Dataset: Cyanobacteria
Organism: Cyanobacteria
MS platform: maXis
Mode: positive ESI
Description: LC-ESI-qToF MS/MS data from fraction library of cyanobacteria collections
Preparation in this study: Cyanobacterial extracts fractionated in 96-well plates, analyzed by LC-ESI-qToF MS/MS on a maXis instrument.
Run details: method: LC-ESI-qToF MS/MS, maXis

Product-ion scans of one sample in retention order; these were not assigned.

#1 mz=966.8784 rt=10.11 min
m/z:495.298 int:100 | m/z:494.565 int:60 | m/z:496.302 int:32 | m/z:495.569 int:19 | m/z:497.307 int:5 | m/z:496.566 int:4 | m/z:226.954 int:4 | m/z:362.926 int:4 | m/z:917.266 int:4 | m/z:497.577 int:4 | m/z:353.991 int:3 | m/z:495.384 int:3 | m/z:301.137 int:3 | m/z:265.175 int:3 | m/z:465.210 int:3 | m/z:628.682 int:3 | m/z:158.971 int:3 | m/z:628.772 int:3

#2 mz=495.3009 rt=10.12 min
m/z:495.301 int:100 | m/z:226.952 int:2

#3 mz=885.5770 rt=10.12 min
m/z:495.298 int:100 | m/z:496.304 int:38 | m/z:413.264 int:36 | m/z:410.470 int:14 | m/z:494.566 int:11 | m/z:885.580 int:9 | m/z:226.951 int:7 | m/z:414.273 int:7 | m/z:495.566 int:6 | m/z:497.304 int:6 | m/z:302.144 int:5 | m/z:228.981 int:5 | m/z:301.135 int:4 | m/z:430.912 int:4 | m/z:451.389 int:4 | m/z:782.878 int:4 | m/z:494.687 int:4 | m/z:456.844 int:4

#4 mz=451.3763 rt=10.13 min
m/z:451.375 int:100 | m/z:413.267 int:15 | m/z:223.125 int:4 | m/z:381.303 int:4 | m/z:93.072 int:4 | m/z:449.302 int:4 | m/z:225.905 int:4 | m/z:429.247 int:4 | m/z:449.213 int:4 | m/z:320.864 int:3 | m/z:381.863 int:3 | m/z:395.371 int:3 | m/z:414.278 int:3 | m/z:380.381 int:3

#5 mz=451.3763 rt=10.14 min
m/z:451.376 int:100 | m/z:413.268 int:13 | m/z:414.269 int:8 | m/z:173.140 int:6 | m/z:449.480 int:5 | m/z:409.095 int:5 | m/z:226.944 int:4 | m/z:449.291 int:4 | m/z:170.045 int:4 | m/z:314.142 int:4 | m/z:419.754 int:4 | m/z:301.161 int:4 | m/z:382.291 int:4 | m/z:413.230 int:4 | m/z:381.301 int:3

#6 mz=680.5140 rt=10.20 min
m/z:461.339 int:100 | m/z:462.345 int:33 | m/z:461.840 int:28 | m/z:479.349 int:13 | m/z:462.845 int:6 | m/z:680.511 int:6 | m/z:463.348 int:5 | m/z:463.109 int:4 | m/z:439.357 int:4 | m/z:339.315 int:3 | m/z:458.099 int:3 | m/z:471.902 int:3 | m/z:623.385 int:3 | m/z:458.828 int:3 | m/z:614.803 int:3 | m/z:634.871 int:3 | m/z:149.128 int:3 | m/z:272.939 int:3

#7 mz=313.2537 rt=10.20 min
m/z:313.252 int:100 | m/z:121.100 int:16 | m/z:217.161 int:14 | m/z:311.235 int:13 | m/z:161.144 int:12 | m/z:165.127 int:12 | m/z:119.086 int:11 | m/z:201.174 int:11 | m/z:107.970 int:11 | m/z:145.103 int:10 | m/z:203.183 int:10 | m/z:113.098 int:10 | m/z:189.073 int:10 | m/z:157.104 int:10 | m/z:147.115 int:9 | m/z:184.122 int:9 | m/z:148.121 int:9 | m/z:131.141 int:9

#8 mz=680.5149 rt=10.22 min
m/z:461.336 int:100 | m/z:462.343 int:44 | m/z:461.840 int:40 | m/z:680.517 int:19 | m/z:479.353 int:10 | m/z:502.375 int:9 | m/z:272.117 int:9 | m/z:446.871 int:9 | m/z:158.961 int:8 | m/z:198.964 int:8 | m/z:462.833 int:8 | m/z:498.919 int:8 | m/z:650.898 int:8 | m/z:446.459 int:8 | m/z:283.016 int:8 | m/z:542.788 int:8 | m/z:306.890 int:7 | m/z:480.354 int:7

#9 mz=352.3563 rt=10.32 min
m/z:352.357 int:100 | m/z:314.187 int:23 | m/z:130.966 int:14 | m/z:256.073 int:12 | m/z:175.951 int:10 | m/z:294.857 int:9 | m/z:267.827 int:8 | m/z:132.980 int:8 | m/z:350.194 int:8 | m/z:287.186 int:6

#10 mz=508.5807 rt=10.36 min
m/z:508.579 int:100 | m/z:306.898 int:12 | m/z:413.320 int:7 | m/z:158.967 int:6 | m/z:193.029 int:5 | m/z:283.797 int:5 | m/z:506.576 int:5 | m/z:284.857 int:5 | m/z:442.884 int:5 | m/z:184.893 int:5 | m/z:397.821 int:5 | m/z:438.172 int:5 | m/z:471.110 int:5 | m/z:487.801 int:4 | m/z:505.533 int:4 | m/z:293.116 int:4 | m/z:371.151 int:4 | m/z:226.947 int:4

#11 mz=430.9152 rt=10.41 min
m/z:226.951 int:100 | m/z:158.964 int:21 | m/z:320.867 int:11 | m/z:252.877 int:10 | m/z:109.098 int:7 | m/z:184.888 int:7 | m/z:226.816 int:7 | m/z:129.116 int:7 | m/z:172.117 int:7 | m/z:288.923 int:7 | m/z:165.081 int:6 | m/z:362.930 int:6 | m/z:260.038 int:6 | m/z:296.866 int:6 | m/z:335.724 int:6 | m/z:428.740 int:6 | m/z:294.129 int:6 | m/z:412.317 int:6

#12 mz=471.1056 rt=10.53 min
m/z:471.106 int:100 | m/z:172.118 int:29 | m/z:469.382 int:12 | m/z:200.951 int:11 | m/z:130.159 int:10 | m/z:116.053 int:8 | m/z:449.755 int:8 | m/z:426.729 int:7 | m/z:334.810 int:7 | m/z:468.226 int:7 | m/z:298.281 int:7 | m/z:466.530 int:7 | m/z:333.820 int:7 | m/z:468.537 int:7 | m/z:270.237 int:6 | m/z:324.329 int:6 | m/z:332.833 int:6 | m/z:172.823 int:6

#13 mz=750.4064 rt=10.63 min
m/z:709.376 int:100 | m/z:710.383 int:39 | m/z:711.380 int:31 | m/z:712.380 int:21 | m/z:713.389 int:18 | m/z:747.846 int:17 | m/z:158.962 int:13 | m/z:498.897 int:11 | m/z:226.949 int:11 | m/z:534.087 int:10 | m/z:748.855 int:10 | m/z:746.850 int:10 | m/z:90.983 int:9 | m/z:468.156 int:9 | m/z:614.062 int:8 | m/z:216.929 int:8 | m/z:430.932 int:8 | m/z:547.314 int:8

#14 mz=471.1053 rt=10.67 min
m/z:471.106 int:100 | m/z:172.116 int:19 | m/z:469.383 int:12 | m/z:286.041 int:12 | m/z:116.052 int:12 | m/z:468.364 int:11 | m/z:468.547 int:10 | m/z:306.899 int:8 | m/z:268.976 int:8 | m/z:87.009 int:7 | m/z:128.141 int:7 | m/z:468.296 int:7 | m/z:173.120 int:7 | m/z:235.134 int:7 | m/z:365.206 int:7 | m/z:424.442 int:6 | m/z:467.817 int:6 | m/z:184.902 int:6

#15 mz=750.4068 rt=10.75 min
m/z:709.380 int:100 | m/z:711.379 int:46 | m/z:710.383 int:43 | m/z:712.383 int:21 | m/z:226.949 int:6 | m/z:158.964 int:5 | m/z:713.389 int:4 | m/z:747.856 int:3 | m/z:695.360 int:3 | m/z:750.409 int:3 | m/z:320.861 int:3 | m/z:693.344 int:3 | m/z:171.129 int:3 | m/z:566.914 int:3 | m/z:653.328 int:3 | m/z:746.846 int:2 | m/z:394.316 int:2 | m/z:696.337 int:2

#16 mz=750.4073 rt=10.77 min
m/z:709.379 int:100 | m/z:711.379 int:60 | m/z:710.381 int:59 | m/z:712.378 int:25 | m/z:713.376 int:12 | m/z:693.343 int:6 | m/z:226.952 int:6 | m/z:750.416 int:5 | m/z:447.893 int:5 | m/z:711.460 int:4 | m/z:655.311 int:3 | m/z:748.540 int:3 | m/z:431.915 int:3 | m/z:747.848 int:3 | m/z:746.849 int:3 | m/z:243.952 int:3 | m/z:362.927 int:3 | m/z:705.676 int:3

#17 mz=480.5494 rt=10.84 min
m/z:480.550 int:100 | m/z:439.167 int:11 | m/z:441.290 int:9 | m/z:478.534 int:9 | m/z:441.126 int:9 | m/z:409.026 int:7 | m/z:382.396 int:6 | m/z:442.292 int:6 | m/z:243.934 int:6 | m/z:413.287 int:6 | m/z:478.497 int:6 | m/z:476.486 int:6 | m/z:228.229 int:6 | m/z:336.767 int:6 | m/z:439.127 int:6 | m/z:296.122 int:5 | m/z:477.286 int:5 | m/z:477.392 int:3

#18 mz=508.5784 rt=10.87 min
m/z:508.576 int:100 | m/z:256.263 int:5 | m/z:284.291 int:4 | m/z:158.966 int:4 | m/z:306.894 int:3 | m/z:441.292 int:3 | m/z:506.560 int:3 | m/z:163.074 int:3 | m/z:505.553 int:3 | m/z:271.327 int:2 | m/z:474.798 int:2 | m/z:308.890 int:2 | m/z:186.181 int:2 | m/z:226.951 int:2 | m/z:180.088 int:2 | m/z:285.289 int:2 | m/z:396.861 int:2 | m/z:285.338 int:2

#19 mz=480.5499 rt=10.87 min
m/z:480.549 int:100 | m/z:441.298 int:7 | m/z:378.863 int:6 | m/z:229.280 int:6 | m/z:208.942 int:5 | m/z:281.969 int:5 | m/z:363.256 int:5 | m/z:228.951 int:5 | m/z:226.956 int:4 | m/z:439.145 int:4 | m/z:441.135 int:4 | m/z:242.282 int:4 | m/z:423.256 int:4 | m/z:200.953 int:4 | m/z:371.160 int:4 | m/z:270.313 int:3

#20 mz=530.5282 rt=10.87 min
m/z:530.527 int:100 | m/z:226.953 int:33 | m/z:362.922 int:14 | m/z:528.549 int:13 | m/z:460.816 int:11 | m/z:498.323 int:9 | m/z:334.831 int:9 | m/z:254.071 int:8 | m/z:451.905 int:8 | m/z:528.307 int:8 | m/z:107.056 int:8 | m/z:496.339 int:8 | m/z:527.836 int:8 | m/z:254.769 int:8 | m/z:243.946 int:7 | m/z:527.513 int:7 | m/z:430.912 int:7 | m/z:527.434 int:7

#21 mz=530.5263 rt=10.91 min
m/z:530.527 int:100 | m/z:226.953 int:44 | m/z:528.550 int:14 | m/z:465.220 int:6 | m/z:254.141 int:6 | m/z:329.247 int:6 | m/z:166.095 int:6 | m/z:254.951 int:6 | m/z:354.903 int:5 | m/z:362.937 int:5 | m/z:363.932 int:5 | m/z:499.956 int:5 | m/z:473.090 int:5 | m/z:513.712 int:5 | m/z:158.961 int:5 | m/z:184.907 int:5 | m/z:527.325 int:5 | m/z:451.792 int:5

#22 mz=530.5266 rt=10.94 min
m/z:530.527 int:100 | m/z:226.953 int:25 | m/z:528.546 int:8 | m/z:227.956 int:7 | m/z:203.112 int:7 | m/z:527.270 int:6 | m/z:184.888 int:6 | m/z:259.913 int:6 | m/z:228.956 int:5 | m/z:277.171 int:5 | m/z:96.864 int:5 | m/z:226.981 int:5 | m/z:362.935 int:5 | m/z:519.339 int:5 | m/z:116.990 int:5 | m/z:177.112 int:5 | m/z:158.964 int:5 | m/z:295.942 int:5

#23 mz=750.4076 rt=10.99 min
m/z:709.381 int:100 | m/z:711.382 int:45 | m/z:710.385 int:42 | m/z:712.383 int:19 | m/z:713.385 int:3 | m/z:693.349 int:3 | m/z:750.402 int:2

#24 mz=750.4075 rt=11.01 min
m/z:709.382 int:100 | m/z:710.385 int:50 | m/z:711.380 int:49 | m/z:712.382 int:21 | m/z:693.349 int:4 | m/z:713.390 int:4 | m/z:750.406 int:3

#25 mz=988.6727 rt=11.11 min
m/z:988.668 int:100 | m/z:709.376 int:87 | m/z:711.374 int:63 | m/z:226.950 int:45 | m/z:712.383 int:38 | m/z:710.388 int:36 | m/z:344.216 int:15 | m/z:713.395 int:14 | m/z:362.936 int:14 | m/z:438.503 int:14 | m/z:342.224 int:12 | m/z:566.894 int:12 | m/z:480.550 int:12 | m/z:461.987 int:11 | m/z:479.419 int:10 | m/z:855.839 int:10 | m/z:858.963 int:10 | m/z:985.663 int:10

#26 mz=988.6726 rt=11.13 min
m/z:709.379 int:100 | m/z:710.382 int:63 | m/z:988.671 int:56 | m/z:712.380 int:52 | m/z:711.379 int:44 | m/z:226.954 int:21 | m/z:342.222 int:21 | m/z:430.922 int:15 | m/z:344.224 int:15 | m/z:712.461 int:13 | m/z:634.870 int:13 | m/z:480.550 int:11 | m/z:752.438 int:10 | m/z:890.318 int:9 | m/z:923.317 int:9 | m/z:510.859 int:9 | m/z:242.923 int:8 | m/z:704.862 int:8

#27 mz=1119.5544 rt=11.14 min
m/z:471.107 int:100 | m/z:473.103 int:89 | m/z:472.104 int:31 | m/z:475.097 int:26 | m/z:474.103 int:17 | m/z:226.951 int:15 | m/z:1119.552 int:9 | m/z:315.079 int:9 | m/z:210.072 int:8 | m/z:268.029 int:8 | m/z:909.682 int:8 | m/z:270.025 int:8 | m/z:394.861 int:8 | m/z:447.890 int:8 | m/z:685.494 int:8 | m/z:706.311 int:8 | m/z:1071.162 int:8 | m/z:782.812 int:7

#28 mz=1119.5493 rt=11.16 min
m/z:471.105 int:100 | m/z:473.102 int:75 | m/z:472.107 int:27 | m/z:475.099 int:27 | m/z:474.097 int:26 | m/z:226.950 int:24 | m/z:702.866 int:17 | m/z:362.937 int:15 | m/z:982.693 int:11 | m/z:1117.562 int:11 | m/z:1096.190 int:11 | m/z:474.143 int:11 | m/z:302.977 int:10 | m/z:363.939 int:10 | m/z:437.838 int:10 | m/z:944.930 int:10 | m/z:258.116 int:9 | m/z:354.981 int:9

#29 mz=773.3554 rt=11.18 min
m/z:226.951 int:100 | m/z:773.353 int:63 | m/z:566.892 int:62 | m/z:473.076 int:47 | m/z:417.010 int:40 | m/z:430.911 int:37 | m/z:498.898 int:32 | m/z:158.964 int:25 | m/z:362.928 int:23 | m/z:634.876 int:15 | m/z:770.717 int:14 | m/z:227.953 int:13 | m/z:474.065 int:13 | m/z:709.379 int:11 | m/z:401.224 int:10 | m/z:134.109 int:9 | m/z:189.166 int:9 | m/z:304.771 int:9

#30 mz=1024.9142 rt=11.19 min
m/z:494.564 int:100 | m/z:495.573 int:54 | m/z:226.951 int:23 | m/z:362.921 int:17 | m/z:516.507 int:13 | m/z:228.972 int:12 | m/z:523.596 int:12 | m/z:522.565 int:11 | m/z:888.834 int:10 | m/z:1024.913 int:10 | m/z:430.915 int:9 | m/z:872.891 int:9 | m/z:514.518 int:9 | m/z:257.077 int:9 | m/z:702.856 int:9 | m/z:279.977 int:8 | m/z:537.565 int:8 | m/z:524.827 int:8

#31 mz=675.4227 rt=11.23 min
m/z:675.423 int:100 | m/z:146.116 int:19 | m/z:642.923 int:15 | m/z:123.118 int:10 | m/z:362.923 int:10 | m/z:161.118 int:9 | m/z:370.821 int:9 | m/z:133.990 int:8 | m/z:310.230 int:8 | m/z:460.365 int:8 | m/z:226.946 int:8 | m/z:243.136 int:8 | m/z:419.176 int:8 | m/z:515.893 int:8 | m/z:269.877 int:7 | m/z:404.903 int:7 | m/z:453.358 int:7 | m/z:465.928 int:7

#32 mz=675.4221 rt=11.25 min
m/z:675.421 int:100 | m/z:146.114 int:27 | m/z:226.944 int:16 | m/z:673.510 int:15 | m/z:341.367 int:12 | m/z:544.003 int:12 | m/z:444.854 int:11 | m/z:438.499 int:11 | m/z:607.436 int:11 | m/z:662.542 int:10 | m/z:227.950 int:10 | m/z:672.993 int:10 | m/z:472.926 int:10 | m/z:314.913 int:9 | m/z:544.449 int:9 | m/z:447.903 int:9 | m/z:453.360 int:9 | m/z:583.883 int:9

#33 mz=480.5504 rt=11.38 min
m/z:480.548 int:100 | m/z:256.297 int:13 | m/z:422.083 int:8 | m/z:441.131 int:8 | m/z:226.249 int:8 | m/z:441.260 int:8 | m/z:411.163 int:7 | m/z:301.179 int:7 | m/z:345.232 int:7 | m/z:338.399 int:7 | m/z:439.131 int:7 | m/z:207.097 int:7 | m/z:441.304 int:7 | m/z:477.500 int:7 | m/z:158.963 int:6 | m/z:242.285 int:6 | m/z:198.221 int:6 | m/z:243.294 int:6

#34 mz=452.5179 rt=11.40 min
m/z:452.518 int:100 | m/z:261.134 int:6 | m/z:380.430 int:5 | m/z:256.300 int:4 | m/z:184.098 int:4 | m/z:315.192 int:4 | m/z:340.350 int:4 | m/z:365.026 int:4 | m/z:178.992 int:4 | m/z:302.001 int:4 | m/z:243.290 int:4 | m/z:338.392 int:4 | m/z:362.919 int:4 | m/z:242.276 int:3 | m/z:314.984 int:3 | m/z:226.950 int:3 | m/z:245.940 int:3 | m/z:370.818 int:3

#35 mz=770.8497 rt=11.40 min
m/z:226.951 int:100 | m/z:498.901 int:57 | m/z:430.918 int:39 | m/z:566.887 int:29 | m/z:158.964 int:24 | m/z:473.071 int:24 | m/z:147.120 int:21 | m/z:417.015 int:17 | m/z:345.159 int:14 | m/z:362.930 int:14 | m/z:768.660 int:12 | m/z:634.872 int:12 | m/z:768.738 int:12 | m/z:702.853 int:12 | m/z:462.874 int:12 | m/z:323.812 int:11 | m/z:583.903 int:11 | m/z:602.444 int:10

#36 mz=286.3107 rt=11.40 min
m/z:286.310 int:100 | m/z:284.295 int:17 | m/z:156.180 int:8 | m/z:247.096 int:8 | m/z:172.823 int:7 | m/z:243.061 int:6 | m/z:284.335 int:5

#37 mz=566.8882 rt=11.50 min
m/z:226.953 int:100 | m/z:430.914 int:52 | m/z:362.926 int:51 | m/z:497.276 int:33 | m/z:498.295 int:25 | m/z:158.964 int:19 | m/z:431.925 int:19 | m/z:294.936 int:14 | m/z:441.220 int:12 | m/z:564.611 int:12 | m/z:406.387 int:11 | m/z:363.928 int:9 | m/z:282.316 int:8 | m/z:364.945 int:8 | m/z:188.994 int:8 | m/z:259.019 int:8 | m/z:510.572 int:8 | m/z:105.070 int:7

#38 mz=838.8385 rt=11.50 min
m/z:226.953 int:100 | m/z:566.893 int:30 | m/z:702.867 int:20 | m/z:498.903 int:19 | m/z:770.847 int:16 | m/z:430.913 int:16 | m/z:634.882 int:14 | m/z:567.892 int:13 | m/z:171.002 int:8 | m/z:362.928 int:8 | m/z:304.210 int:7 | m/z:363.942 int:7 | m/z:351.198 int:7 | m/z:635.872 int:7 | m/z:704.866 int:7 | m/z:323.201 int:6 | m/z:706.192 int:6 | m/z:226.999 int:6

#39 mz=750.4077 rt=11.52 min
m/z:709.381 int:100 | m/z:711.382 int:49 | m/z:710.384 int:43 | m/z:712.383 int:26 | m/z:226.950 int:4 | m/z:693.346 int:4 | m/z:713.387 int:3 | m/z:746.847 int:3 | m/z:750.408 int:3 | m/z:694.347 int:3

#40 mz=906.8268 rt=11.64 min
m/z:226.953 int:100 | m/z:903.559 int:46 | m/z:362.924 int:33 | m/z:702.862 int:32 | m/z:430.921 int:26 | m/z:634.883 int:23 | m/z:498.904 int:21 | m/z:770.851 int:20 | m/z:158.968 int:17 | m/z:703.867 int:16 | m/z:437.186 int:16 | m/z:906.823 int:13 | m/z:904.566 int:13 | m/z:772.836 int:12 | m/z:547.278 int:12 | m/z:566.891 int:12 | m/z:885.545 int:12 | m/z:228.959 int:12

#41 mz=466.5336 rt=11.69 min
m/z:466.535 int:100 | m/z:464.520 int:20 | m/z:226.955 int:13 | m/z:158.964 int:12 | m/z:210.121 int:10 | m/z:133.095 int:9 | m/z:242.289 int:8 | m/z:243.936 int:8 | m/z:325.056 int:8 | m/z:340.279 int:8 | m/z:186.884 int:7 | m/z:298.982 int:7 | m/z:252.867 int:7 | m/z:333.169 int:7 | m/z:422.965 int:7 | m/z:230.901 int:6 | m/z:464.339 int:6 | m/z:419.347 int:6

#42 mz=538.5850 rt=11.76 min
m/z:536.578 int:100 | m/z:444.375 int:27 | m/z:536.436 int:24 | m/z:538.583 int:15 | m/z:284.297 int:14 | m/z:119.085 int:11 | m/z:121.102 int:10 | m/z:185.130 int:10 | m/z:177.163 int:9 | m/z:171.118 int:9 | m/z:203.183 int:9 | m/z:157.099 int:8 | m/z:293.232 int:8 | m/z:131.083 int:7 | m/z:173.127 int:7 | m/z:263.185 int:7 | m/z:270.312 int:7 | m/z:445.375 int:6

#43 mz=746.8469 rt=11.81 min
m/z:709.382 int:100 | m/z:710.384 int:33 | m/z:746.845 int:17 | m/z:226.957 int:10 | m/z:711.378 int:9 | m/z:693.339 int:8 | m/z:494.554 int:6 | m/z:653.322 int:5 | m/z:443.304 int:5 | m/z:744.833 int:4 | m/z:492.747 int:3 | m/z:582.861 int:3 | m/z:613.383 int:3 | m/z:709.287 int:3 | m/z:585.497 int:3 | m/z:702.877 int:3 | m/z:495.570 int:3 | m/z:663.441 int:3

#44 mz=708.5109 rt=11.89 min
m/z:663.454 int:100 | m/z:708.511 int:91 | m/z:664.456 int:46 | m/z:495.262 int:9 | m/z:607.388 int:9 | m/z:226.951 int:7 | m/z:551.324 int:7 | m/z:665.458 int:7 | m/z:705.471 int:4 | m/z:496.267 int:4 | m/z:439.202 int:4 | m/z:158.963 int:3 | m/z:552.329 int:3 | m/z:430.917 int:3 | m/z:706.425 int:3 | m/z:704.443 int:3 | m/z:705.436 int:2

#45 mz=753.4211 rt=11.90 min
m/z:685.433 int:100 | m/z:710.384 int:68 | m/z:711.378 int:68 | m/z:709.378 int:61 | m/z:686.436 int:57 | m/z:712.380 int:25 | m/z:687.436 int:21 | m/z:753.420 int:13 | m/z:226.946 int:12 | m/z:695.348 int:8 | m/z:693.348 int:8 | m/z:619.533 int:7 | m/z:362.925 int:7 | m/z:686.353 int:6 | m/z:713.380 int:6 | m/z:677.325 int:5 | m/z:696.348 int:5 | m/z:60.051 int:5

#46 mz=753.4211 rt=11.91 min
m/z:685.433 int:100 | m/z:686.439 int:54 | m/z:711.380 int:42 | m/z:709.379 int:41 | m/z:710.385 int:31 | m/z:687.443 int:18 | m/z:712.382 int:15 | m/z:753.423 int:9 | m/z:226.950 int:8 | m/z:695.353 int:6 | m/z:713.388 int:4 | m/z:430.908 int:4 | m/z:751.409 int:4 | m/z:498.897 int:3 | m/z:653.320 int:3 | m/z:655.316 int:3 | m/z:252.965 int:3 | m/z:685.114 int:3

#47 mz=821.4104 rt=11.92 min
m/z:685.434 int:100 | m/z:686.434 int:60 | m/z:226.950 int:27 | m/z:687.436 int:17 | m/z:362.926 int:11 | m/z:160.112 int:8 | m/z:161.109 int:8 | m/z:552.316 int:8 | m/z:162.134 int:8 | m/z:156.140 int:8 | m/z:163.124 int:8 | m/z:475.371 int:7 | m/z:485.369 int:7 | m/z:530.835 int:7 | m/z:727.443 int:7 | m/z:819.585 int:7 | m/z:157.084 int:7 | m/z:488.336 int:7

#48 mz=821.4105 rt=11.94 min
m/z:685.435 int:100 | m/z:686.437 int:45 | m/z:687.446 int:28 | m/z:362.926 int:25 | m/z:430.916 int:23 | m/z:226.949 int:22 | m/z:161.105 int:18 | m/z:447.903 int:12 | m/z:663.455 int:11 | m/z:352.911 int:10 | m/z:488.325 int:10 | m/z:818.613 int:9 | m/z:430.965 int:9 | m/z:688.374 int:9 | m/z:157.098 int:9 | m/z:218.927 int:9 | m/z:685.323 int:9 | m/z:242.924 int:9

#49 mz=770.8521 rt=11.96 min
m/z:226.953 int:100 | m/z:430.914 int:44 | m/z:362.927 int:38 | m/z:498.902 int:37 | m/z:108.082 int:31 | m/z:158.965 int:27 | m/z:566.887 int:21 | m/z:634.877 int:17 | m/z:702.874 int:17 | m/z:499.904 int:12 | m/z:263.123 int:10 | m/z:567.873 int:10 | m/z:109.079 int:9 | m/z:635.898 int:8 | m/z:564.919 int:8 | m/z:294.940 int:8 | m/z:770.848 int:7 | m/z:78.016 int:7

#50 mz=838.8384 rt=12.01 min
m/z:226.952 int:100 | m/z:566.888 int:41 | m/z:430.915 int:30 | m/z:702.862 int:23 | m/z:158.964 int:17 | m/z:634.877 int:16 | m/z:362.929 int:11 | m/z:770.844 int:11 | m/z:228.961 int:10 | m/z:498.901 int:8 | m/z:703.438 int:7 | m/z:227.958 int:7 | m/z:640.945 int:7 | m/z:226.864 int:6 | m/z:577.917 int:6 | m/z:175.121 int:6 | m/z:131.160 int:6 | m/z:173.104 int:6

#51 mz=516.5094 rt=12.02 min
m/z:516.510 int:100 | m/z:514.531 int:14 | m/z:226.950 int:12 | m/z:513.324 int:11 | m/z:379.926 int:9 | m/z:483.307 int:9 | m/z:513.780 int:8 | m/z:336.082 int:8 | m/z:497.347 int:8 | m/z:242.928 int:7 | m/z:294.939 int:7 | m/z:415.850 int:7 | m/z:325.196 int:7 | m/z:450.367 int:7 | m/z:499.752 int:7 | m/z:158.964 int:6 | m/z:474.103 int:6 | m/z:514.500 int:5

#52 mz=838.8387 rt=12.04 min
m/z:226.952 int:100 | m/z:566.890 int:36 | m/z:634.878 int:27 | m/z:702.864 int:21 | m/z:294.943 int:15 | m/z:362.925 int:14 | m/z:498.904 int:12 | m/z:175.123 int:10 | m/z:430.912 int:9 | m/z:770.855 int:9 | m/z:704.878 int:9 | m/z:305.171 int:8 | m/z:158.966 int:7 | m/z:835.494 int:6 | m/z:414.390 int:6 | m/z:703.854 int:6 | m/z:410.243 int:6 | m/z:836.764 int:6

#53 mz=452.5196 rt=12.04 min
m/z:452.517 int:100 | m/z:226.951 int:10 | m/z:259.032 int:7 | m/z:285.742 int:6 | m/z:344.667 int:6 | m/z:216.926 int:6 | m/z:381.312 int:6 | m/z:385.177 int:5 | m/z:415.026 int:5 | m/z:271.104 int:5 | m/z:449.464 int:5 | m/z:228.271 int:4

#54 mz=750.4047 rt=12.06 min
m/z:709.378 int:100 | m/z:710.387 int:57 | m/z:711.377 int:47 | m/z:685.435 int:25 | m/z:226.952 int:16 | m/z:712.380 int:12 | m/z:747.841 int:11 | m/z:746.850 int:11 | m/z:447.906 int:11 | m/z:694.343 int:10 | m/z:686.440 int:6 | m/z:317.206 int:6 | m/z:713.388 int:6 | m/z:430.910 int:6 | m/z:711.472 int:6 | m/z:710.516 int:6 | m/z:159.978 int:5 | m/z:695.350 int:5

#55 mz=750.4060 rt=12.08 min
m/z:709.380 int:100 | m/z:711.382 int:38 | m/z:710.380 int:33 | m/z:685.428 int:29 | m/z:712.380 int:24 | m/z:747.845 int:11 | m/z:226.947 int:10 | m/z:686.436 int:10 | m/z:746.846 int:10 | m/z:158.966 int:9 | m/z:748.870 int:7 | m/z:693.349 int:7 | m/z:695.345 int:6 | m/z:713.372 int:5 | m/z:687.457 int:5 | m/z:466.457 int:5 | m/z:345.266 int:5 | m/z:321.260 int:5

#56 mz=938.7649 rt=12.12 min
m/z:226.953 int:100 | m/z:362.926 int:32 | m/z:430.909 int:21 | m/z:634.885 int:21 | m/z:158.965 int:15 | m/z:277.168 int:14 | m/z:935.570 int:10 | m/z:336.935 int:10 | m/z:498.907 int:9 | m/z:799.867 int:9 | m/z:566.880 int:9 | m/z:273.140 int:9 | m/z:318.903 int:9 | m/z:870.766 int:9 | m/z:172.118 int:8 | m/z:263.125 int:8 | m/z:639.182 int:8 | m/z:457.844 int:8

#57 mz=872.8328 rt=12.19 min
m/z:226.954 int:100 | m/z:702.868 int:20 | m/z:430.918 int:20 | m/z:362.924 int:16 | m/z:566.914 int:15 | m/z:158.964 int:13 | m/z:265.104 int:10 | m/z:838.816 int:10 | m/z:566.882 int:10 | m/z:294.966 int:9 | m/z:634.883 int:9 | m/z:541.268 int:8 | m/z:532.538 int:8 | m/z:553.430 int:8 | m/z:468.548 int:8 | m/z:869.704 int:8 | m/z:869.839 int:8 | m/z:420.897 int:7

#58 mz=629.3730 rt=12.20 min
m/z:629.376 int:100 | m/z:598.911 int:10 | m/z:362.926 int:9 | m/z:282.320 int:9 | m/z:530.574 int:8 | m/z:226.956 int:7 | m/z:199.115 int:7 | m/z:526.383 int:7 | m/z:263.128 int:7 | m/z:494.585 int:7 | m/z:574.777 int:7 | m/z:158.962 int:6 | m/z:619.946 int:6 | m/z:626.654 int:6 | m/z:366.903 int:6 | m/z:466.508 int:6 | m/z:586.469 int:6 | m/z:625.401 int:4

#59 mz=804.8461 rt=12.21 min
m/z:146.117 int:100 | m/z:226.951 int:32 | m/z:430.910 int:20 | m/z:362.931 int:18 | m/z:566.891 int:12 | m/z:498.905 int:11 | m/z:635.881 int:9 | m/z:634.885 int:8 | m/z:702.858 int:7 | m/z:515.337 int:7 | m/z:797.470 int:7 | m/z:622.863 int:6 | m/z:263.199 int:6 | m/z:294.946 int:6 | m/z:495.564 int:6 | m/z:770.866 int:6 | m/z:147.122 int:6 | m/z:158.964 int:6

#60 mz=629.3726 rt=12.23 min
m/z:629.371 int:100 | m/z:226.952 int:26 | m/z:430.912 int:14 | m/z:625.634 int:11 | m/z:362.928 int:10 | m/z:158.963 int:10 | m/z:627.571 int:9 | m/z:218.918 int:6 | m/z:592.374 int:6 | m/z:626.642 int:6 | m/z:298.907 int:5 | m/z:467.424 int:5 | m/z:627.640 int:5 | m/z:626.465 int:5 | m/z:384.333 int:5 | m/z:599.087 int:5 | m/z:315.277 int:5 | m/z:559.512 int:5

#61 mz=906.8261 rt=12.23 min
m/z:226.951 int:100 | m/z:702.864 int:31 | m/z:904.557 int:26 | m/z:770.859 int:22 | m/z:634.876 int:19 | m/z:460.223 int:18 | m/z:903.553 int:18 | m/z:362.929 int:17 | m/z:838.853 int:16 | m/z:461.226 int:13 | m/z:520.244 int:13 | m/z:566.881 int:13 | m/z:904.640 int:12 | m/z:885.526 int:12 | m/z:515.243 int:10 | m/z:516.237 int:10 | m/z:594.252 int:10 | m/z:493.258 int:9

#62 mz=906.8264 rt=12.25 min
m/z:226.952 int:100 | m/z:770.850 int:42 | m/z:904.572 int:41 | m/z:362.927 int:41 | m/z:520.245 int:39 | m/z:903.558 int:34 | m/z:566.891 int:34 | m/z:634.876 int:28 | m/z:498.901 int:24 | m/z:492.254 int:23 | m/z:606.278 int:22 | m/z:838.852 int:18 | m/z:461.223 int:16 | m/z:430.915 int:16 | m/z:519.236 int:16 | m/z:702.869 int:16 | m/z:521.246 int:14 | m/z:158.965 int:14

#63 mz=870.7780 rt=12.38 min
m/z:226.952 int:100 | m/z:566.886 int:15 | m/z:702.859 int:13 | m/z:430.912 int:11 | m/z:868.564 int:11 | m/z:634.874 int:11 | m/z:362.928 int:10 | m/z:703.188 int:8 | m/z:770.515 int:8 | m/z:265.231 int:7 | m/z:343.817 int:7 | m/z:702.800 int:7 | m/z:515.250 int:7 | m/z:388.861 int:7 | m/z:867.559 int:7 | m/z:227.951 int:6 | m/z:867.678 int:6 | m/z:431.917 int:6

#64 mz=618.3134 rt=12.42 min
m/z:333.069 int:100 | m/z:315.057 int:80 | m/z:521.224 int:73 | m/z:577.286 int:54 | m/z:523.221 int:51 | m/z:317.055 int:34 | m/z:335.066 int:32 | m/z:579.283 int:22 | m/z:522.229 int:16 | m/z:578.285 int:14 | m/z:580.284 int:11 | m/z:334.071 int:11 | m/z:316.059 int:9 | m/z:524.225 int:9 | m/z:562.237 int:8 | m/z:336.070 int:8 | m/z:297.100 int:5 | m/z:564.248 int:5

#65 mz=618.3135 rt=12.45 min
m/z:333.068 int:100 | m/z:315.057 int:79 | m/z:577.287 int:58 | m/z:521.226 int:54 | m/z:523.225 int:38 | m/z:579.285 int:37 | m/z:317.055 int:34 | m/z:335.066 int:33 | m/z:578.287 int:23 | m/z:522.227 int:21 | m/z:334.071 int:16 | m/z:580.284 int:16 | m/z:524.227 int:15 | m/z:562.253 int:10 | m/z:316.063 int:9 | m/z:299.027 int:6 | m/z:566.889 int:6 | m/z:300.033 int:5

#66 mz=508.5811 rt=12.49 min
m/z:508.580 int:100 | m/z:226.957 int:9 | m/z:506.532 int:9 | m/z:242.283 int:6 | m/z:429.063 int:6 | m/z:493.829 int:5 | m/z:251.814 int:5 | m/z:289.140 int:5 | m/z:371.157 int:5 | m/z:270.309 int:5 | m/z:256.262 int:5 | m/z:464.530 int:4 | m/z:505.516 int:4 | m/z:505.398 int:4 | m/z:478.536 int:4 | m/z:471.109 int:4
